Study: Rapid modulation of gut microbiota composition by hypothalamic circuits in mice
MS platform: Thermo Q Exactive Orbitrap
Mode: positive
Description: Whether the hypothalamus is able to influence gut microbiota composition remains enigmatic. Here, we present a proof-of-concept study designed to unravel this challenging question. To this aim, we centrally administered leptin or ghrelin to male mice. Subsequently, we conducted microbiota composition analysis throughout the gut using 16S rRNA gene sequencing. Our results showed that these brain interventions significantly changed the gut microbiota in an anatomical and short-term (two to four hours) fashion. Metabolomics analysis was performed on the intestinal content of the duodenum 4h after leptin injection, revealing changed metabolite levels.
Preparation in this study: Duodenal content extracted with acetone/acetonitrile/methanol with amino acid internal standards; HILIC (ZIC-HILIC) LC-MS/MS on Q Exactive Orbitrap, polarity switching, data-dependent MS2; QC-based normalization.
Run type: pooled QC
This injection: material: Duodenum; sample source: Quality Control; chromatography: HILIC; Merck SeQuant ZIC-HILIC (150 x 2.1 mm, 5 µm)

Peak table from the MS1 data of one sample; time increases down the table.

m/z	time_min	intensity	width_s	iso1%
208.119	12.39	8.9e4	64	-
149.074	12.39	8.6e4	68	-
199.108	12.39	8.3e4	51	-
192.077	12.39	7.8e4	32	-
185.092	12.39	7.6e4	38	-
123.100	12.39	6.7e4	71	-
80.948	12.39	6.6e4	61	-
227.139	12.39	6.2e4	35	-
127.050	12.39	6.2e4	16	-
118.065	12.39	5.6e4	55	-
166.098	12.39	4.9e4	270	-
124.087	12.39	4.9e4	109	-
219.134	12.39	4.6e4	48	-
90.059	12.39	4.4e4	38	-
425.250	12.39	4.0e4	16	-
166.072	12.39	4.0e4	42	-
142.097	12.39	3.9e4	55	-
210.124	12.39	3.9e4	13	-
168.113	12.39	3.4e4	58	-
156.102	12.39	3.3e4	19	-
196.108	12.39	3.2e4	29	-
150.091	12.39	3.2e4	23	-
110.057	12.45	3.3e5	61	-
114.072	12.45	1.9e5	103	-
205.082	12.45	1.6e5	13	-
114.099	12.45	1.5e5	51	-
247.165	12.45	1.3e5	16	-
114.055	12.45	9.8e4	55	-
103.087	12.45	9.5e4	290	-
150.077	12.45	9.2e4	29	-
115.072	12.45	6.0e4	45	-
229.118	12.45	4.8e4	32	-
138.055	12.45	3.8e4	48	-
177.087	12.50	1.1e6	13	5
302.063	12.50	6.4e4	19	-
382.245	12.50	4.9e4	23	-
199.181	12.50	4.5e4	80	-
759.571	12.50	4.1e4	49	-
186.087	12.50	3.2e4	35	-
91.088	12.50	3.0e4	13	-
74.060	12.56	1.3e6	23	-
522.203	12.56	2.1e5	13	-
204.087	12.56	1.5e5	19	-
95.024	12.56	3.4e4	23	-
115.063	12.61	6.9e5	245	-
170.092	12.61	5.2e5	39	8
401.287	12.61	2.9e5	26	19
113.071	12.61	2.5e5	90	-
441.340	12.61	4.1e4	61	-
158.092	12.61	4.0e4	19	-
226.119	12.66	1.2e5	473	-
305.145	12.66	4.6e4	16	-
181.097	12.66	4.0e4	87	-
164.107	12.66	3.6e4	13	-
388.305	12.66	3.3e4	16	-
129.102	12.72	3.1e5	29	-
242.115	12.77	1.2e6	13	8
453.282	12.77	7.1e5	13	25
114.062	12.77	4.7e5	71	-
498.340	12.77	4.0e5	19	25
122.081	12.77	3.9e5	13	-
146.092	12.77	2.4e5	16	-
248.124	12.77	2.3e5	13	-
249.673	12.77	1.6e5	13	-
179.104	12.77	1.5e5	29	-
470.334	12.77	8.0e4	16	-
127.032	12.77	7.6e4	139	-
638.570	12.77	5.2e4	81	-
100.039	12.77	5.1e4	155	-
85.061	12.77	4.4e4	58	-
132.113	12.77	4.2e4	26	-
126.022	12.77	3.8e4	36	-
156.113	12.77	3.3e4	26	-
150.113	12.77	3.0e4	35	-
114.063	12.82	4.3e5	51	-
234.108	12.82	3.2e5	13	-
314.123	12.82	2.1e5	13	-
114.033	12.82	1.6e5	45	-
150.077	12.82	8.6e4	26	-
95.057	12.82	5.3e4	71	-
190.119	12.82	3.4e4	16	-
186.076	12.82	3.4e4	26	-
522.203	12.88	5.4e5	13	-
148.097	12.88	3.8e5	19	-
527.158	12.88	2.3e5	20	-
113.107	12.88	1.7e5	16	-
106.053	12.88	8.6e4	90	-
166.123	12.88	5.7e4	145	-
141.958	12.88	5.1e4	80	-
141.113	12.93	1.0e6	64	-
177.087	12.93	5.6e5	13	-
352.296	12.93	1.1e5	87	-
151.087	12.93	6.9e4	132	-
310.310	12.93	5.8e4	87	-
269.107	12.93	5.5e4	87	-
186.981	12.93	5.5e4	74	-
172.108	12.93	4.4e4	312	-
195.113	12.93	4.4e4	36	-
139.988	12.93	3.9e4	26	-
374.284	12.93	3.3e4	26	-
218.113	12.99	8.5e5	13	-
123.055	12.99	8.1e5	26	-
169.097	12.99	7.1e5	26	11
124.100	12.99	6.8e5	68	-
207.098	12.99	5.3e5	13	-
266.160	12.99	4.3e5	16	-
240.095	12.99	2.7e5	10	-
152.071	12.99	2.1e5	42	-
700.460	12.99	2.1e5	10	-
175.107	12.99	1.7e5	23	-
133.097	12.99	1.5e5	61	-
81.047	12.99	1.5e5	42	-
252.144	12.99	1.3e5	16	-
110.059	12.99	1.2e5	126	-
139.050	12.99	1.0e5	90	-
240.925	12.99	8.9e4	22	-
90.058	12.99	7.7e4	26	-
196.097	12.99	7.1e4	35	-
380.327	12.99	6.9e4	32	-
152.059	12.99	6.8e4	103	-
200.103	12.99	5.4e4	274	-
126.091	12.99	5.2e4	90	-
95.063	12.99	4.8e4	19	-
87.044	12.99	4.6e4	26	-
330.279	12.99	4.3e4	71	-
239.149	12.99	4.2e4	52	-
271.074	12.99	3.8e4	29	-
188.092	12.99	3.6e4	32	-
72.044	12.99	2.8e4	32	-
133.061	13.04	8.1e5	13	-
242.115	13.04	7.4e5	13	-
350.734	13.04	3.1e5	10	31
439.266	13.04	1.7e5	16	-
376.296	13.04	1.7e5	123	33
158.922	13.04	6.1e4	26	-
261.917	13.04	4.3e4	22	-
388.305	13.04	4.1e4	26	-
235.092	13.10	1.1e5	23	-
154.072	13.10	7.6e4	55	-
148.080	13.10	3.9e4	29	-
159.124	13.10	3.8e4	35	-
390.300	13.10	3.6e4	32	-
142.948	13.15	3.8e5	29	-
114.073	13.15	1.1e5	93	-
164.930	13.15	8.2e4	26	-
262.907	13.15	7.8e4	22	-
167.013	13.15	5.1e4	71	-
226.012	13.15	4.9e4	58	-
228.134	13.15	4.9e4	93	-
210.124	13.15	4.2e4	42	-
80.948	13.15	4.1e4	22	-
248.124	13.20	3.4e5	13	-
204.098	13.20	2.1e5	13	-
114.099	13.20	1.7e5	45	-
83.081	13.20	1.5e5	55	-
430.302	13.20	1.2e5	16	-
183.975	13.20	6.7e4	29	-
234.956	13.20	6.5e4	26	-
368.229	13.20	5.9e4	26	-
190.144	13.20	5.3e4	110	-
175.954	13.20	4.5e4	23	-
183.989	13.20	4.2e4	84	-
156.066	13.20	3.3e4	19	-
74.060	13.26	1.3e6	35	-
227.125	13.26	6.3e5	55	9
114.070	13.26	4.9e5	193	-
373.281	13.26	2.2e5	52	-
150.077	13.26	9.6e4	103	-
227.926	13.26	8.7e4	22	-
157.061	13.26	6.5e4	26	-
114.074	13.26	6.4e4	116	-
81.048	13.26	5.7e4	13	-
601.334	13.26	5.3e4	22	-
123.941	13.26	4.2e4	19	-
89.071	13.31	1.4e5	643	-
224.113	13.31	8.5e4	32	-
142.061	13.31	8.5e4	174	-
106.069	13.31	8.0e4	296	-
93.065	13.31	7.8e4	13	-
123.100	13.31	6.5e4	39	-
114.062	13.42	3.6e5	32	-
83.080	13.42	2.4e5	48	-
86.071	13.42	2.4e5	216	-
105.110	13.42	4.1e4	74	-
186.124	13.42	3.8e4	93	-
174.128	13.42	3.6e4	248	-
83.072	13.42	3.2e4	58	-
64.526	13.47	1.3e6	16	-
98.983	13.47	3.6e5	13	-
131.081	13.47	3.0e5	16	-
443.588	13.47	1.4e5	13	-
387.296	13.47	1.1e5	16	-
300.201	13.47	8.2e4	180	-
118.090	13.47	7.2e4	39	-
115.072	13.47	7.1e4	68	-
230.186	13.47	6.9e4	52	-
222.135	13.47	6.7e4	26	-
71.024	13.47	6.1e4	13	-
173.129	13.47	5.6e4	100	-
400.321	13.47	5.4e4	138	-
95.056	13.47	4.9e4	274	-
202.155	13.47	4.9e4	142	-
63.064	13.47	4.0e4	71	-
258.122	13.52	1.2e6	16	-
67.042	13.52	4.7e5	93	8
308.090	13.52	3.6e5	16	-
83.041	13.52	1.3e5	52	-
221.018	13.52	1.3e5	16	-
358.035	13.52	7.7e4	16	-
134.118	13.52	4.3e4	32	-
72.044	13.52	3.3e4	45	-
371.169	13.58	5.5e5	19	-
266.160	13.58	3.8e5	10	-
138.103	13.58	2.7e5	26	-
408.643	13.58	2.0e5	13	-
368.229	13.58	1.6e5	13	-
83.050	13.58	4.1e4	42	-
163.071	13.63	2.4e5	13	-
387.271	13.63	2.1e5	23	-
625.115	13.68	1.0e5	16	-
608.089	13.74	9.1e4	13	-
542.068	13.74	6.7e4	19	-
182.092	13.74	5.0e4	106	-
145.097	13.74	2.8e4	36	-
132.077	13.79	1.1e6	68	5
261.119	13.79	3.2e5	13	-
204.087	13.79	1.2e5	42	-
372.224	13.79	1.1e5	16	-
456.318	13.79	1.1e5	19	-
110.020	13.79	9.2e4	242	-
324.059	13.79	6.8e4	23	-
345.249	13.79	6.6e4	23	-
430.302	13.79	4.4e4	23	-
141.113	13.85	8.7e5	94	-
437.250	13.85	2.5e5	16	26
374.182	13.85	1.5e5	13	-
114.034	13.85	1.3e5	64	-
215.139	13.85	1.2e5	32	-
110.060	13.85	1.1e5	486	-
180.102	13.85	7.9e4	39	-
132.096	13.85	7.0e4	45	-
213.123	13.85	6.1e4	35	-
192.077	13.85	5.7e4	164	-
380.327	13.85	4.7e4	55	-
292.227	13.85	4.5e4	39	-
158.081	13.85	4.4e4	48	-
202.180	13.85	4.3e4	58	-
142.098	13.85	3.8e4	35	-
114.076	13.85	3.5e4	55	-
169.134	13.85	3.2e4	32	-
212.139	13.85	3.1e4	23	-
196.108	13.85	3.0e4	26	-
150.091	13.85	2.5e4	13	-
196.097	13.90	6.6e4	35	-
212.103	13.90	3.7e4	58	-
146.096	13.90	2.9e4	39	-
193.082	13.95	5.2e5	13	-
234.108	13.95	3.5e5	13	-
416.286	13.95	2.7e4	26	-
123.055	14.01	7.9e5	22	-
114.062	14.01	3.5e5	110	-
303.145	14.01	2.0e5	13	-
245.186	14.01	1.8e5	13	-
340.198	14.01	1.3e5	16	-
106.053	14.01	8.8e4	245	-
117.102	14.01	6.2e4	714	-
294.129	14.01	4.8e4	19	-
217.105	14.01	3.4e4	55	-
95.024	14.01	3.2e4	26	-
136.062	14.06	1.0e6	289	-
136.048	14.06	4.2e5	58	-
142.948	14.06	1.9e5	55	-
90.977	14.06	1.3e5	58	-
234.956	14.06	3.8e4	52	-
123.092	14.06	3.8e4	52	-
148.080	14.06	3.4e4	23	-
222.112	14.06	3.0e4	45	-
359.265	14.12	2.9e5	29	-
391.237	14.12	6.0e4	16	-
158.922	14.12	4.0e4	45	-
377.298	14.12	3.7e4	58	-
154.086	14.12	3.5e4	55	-
226.951	14.12	2.9e4	32	-
168.113	14.12	2.8e4	39	-
175.087	14.12	2.4e4	39	-
139.055	14.12	2.4e4	29	-
176.113	14.17	1.2e6	13	-
74.060	14.17	1.0e6	32	4
167.090	14.17	9.3e5	16	-
227.125	14.17	6.1e5	58	-
86.096	14.17	4.1e5	90	-
70.065	14.17	3.6e5	16	-
133.032	14.17	3.3e5	13	-
162.076	14.17	3.1e5	16	-
152.054	14.17	2.3e5	13	-
220.093	14.17	2.0e5	13	-
129.105	14.17	1.8e5	13	-
83.081	14.17	1.6e5	51	-
460.313	14.17	1.5e5	16	-
164.092	14.17	1.4e5	19	-
181.988	14.17	1.3e5	55	-
180.087	14.17	1.3e5	19	-
121.081	14.17	1.3e5	19	-
229.155	14.17	1.1e5	35	-
456.293	14.17	1.1e5	16	-
142.026	14.17	1.1e5	61	-
231.170	14.17	1.1e5	32	-
90.058	14.17	9.1e4	13	-
87.044	14.17	7.4e4	32	-
80.948	14.17	6.7e4	52	-
121.076	14.17	6.4e4	26	-
123.100	14.17	6.0e4	312	-
111.092	14.17	5.6e4	100	-
77.036	14.17	5.2e4	45	-
192.108	14.17	5.0e4	81	-
486.303	14.17	4.5e4	16	-
213.983	14.17	4.4e4	35	-
109.076	14.17	4.2e4	61	-
147.085	14.17	4.1e4	39	-
267.172	14.17	3.8e4	32	-
239.149	14.17	3.5e4	58	-
145.108	14.17	3.2e4	48	-
216.196	14.17	3.2e4	68	-
164.008	14.17	3.0e4	29	-
173.043	14.17	2.9e4	29	-
211.108	14.17	2.9e4	42	-
73.076	14.17	2.7e4	29	-
158.092	14.17	2.5e4	35	-
614.387	14.22	8.1e4	13	-
152.022	14.22	4.8e4	81	-
181.097	14.22	3.7e4	61	-
390.300	14.22	3.4e4	48	-
150.128	14.22	3.2e4	97	-
166.094	14.22	2.9e4	29	-
307.282	14.22	2.6e4	26	-
301.187	14.27	1.2e5	13	-
545.304	14.27	7.6e4	13	-
158.964	14.27	7.1e4	55	-
355.340	14.27	3.2e4	52	-
342.156	14.33	2.6e5	16	-
81.042	14.33	1.2e5	42	-
370.208	14.33	7.6e4	26	-
684.255	14.33	6.8e4	35	-
689.211	14.33	5.7e4	16	-
135.003	14.33	4.6e4	42	-
228.128	14.33	4.6e4	58	-
164.930	14.33	4.2e4	48	-
121.974	14.33	3.7e4	13	-
172.956	14.33	3.6e4	42	-
183.975	14.33	3.4e4	39	-
230.211	14.33	3.3e4	32	-
185.128	14.33	2.8e4	32	-
83.041	14.38	1.4e5	35	-
373.255	14.38	1.3e5	13	-
241.002	14.38	4.0e4	32	-
269.161	14.44	4.5e5	16	-
107.967	14.44	4.4e5	55	-
340.198	14.44	2.9e5	16	-
148.993	14.44	1.6e5	48	-
354.213	14.44	1.1e5	13	-
123.941	14.44	7.7e4	48	-
192.944	14.44	7.5e4	48	-
199.975	14.44	6.5e4	55	-
142.939	14.44	5.1e4	35	-
227.926	14.44	4.8e4	48	-
287.117	14.49	7.4e5	13	-
209.946	14.49	9.2e4	52	-
132.113	14.49	3.5e4	119	-
74.060	14.54	7.7e5	26	-
291.033	14.54	1.4e5	13	-
326.182	14.54	6.9e4	26	-
225.123	14.54	5.2e4	58	-
154.097	14.54	4.8e4	77	-
210.124	14.54	4.4e4	106	-
476.306	14.54	3.0e4	42	-
83.058	14.60	4.5e5	64	-
384.772	14.60	2.5e5	16	-
83.056	14.60	7.1e4	16	-
274.042	14.60	6.1e4	26	-
184.005	14.65	2.3e5	16	-
184.087	14.65	2.1e5	16	-
485.632	14.65	7.6e4	13	-
441.176	14.65	5.6e4	13	-
228.037	14.65	3.4e4	23	-
550.205	14.70	1.2e6	13	19
389.121	14.70	1.1e6	19	12
79.990	14.70	8.3e5	84	-
297.132	14.70	7.5e5	13	-
185.071	14.70	5.0e5	16	-
222.029	14.70	4.9e5	16	-
67.042	14.70	4.6e5	174	-
125.000	14.70	4.0e5	16	-
572.188	14.70	2.9e5	16	-
66.034	14.70	2.2e5	347	-
83.080	14.70	2.2e5	45	-
469.663	14.70	2.2e5	13	-
561.196	14.70	1.9e5	13	-
278.160	14.70	1.6e5	13	-
394.098	14.70	1.5e5	13	-
474.267	14.70	1.3e5	13	-
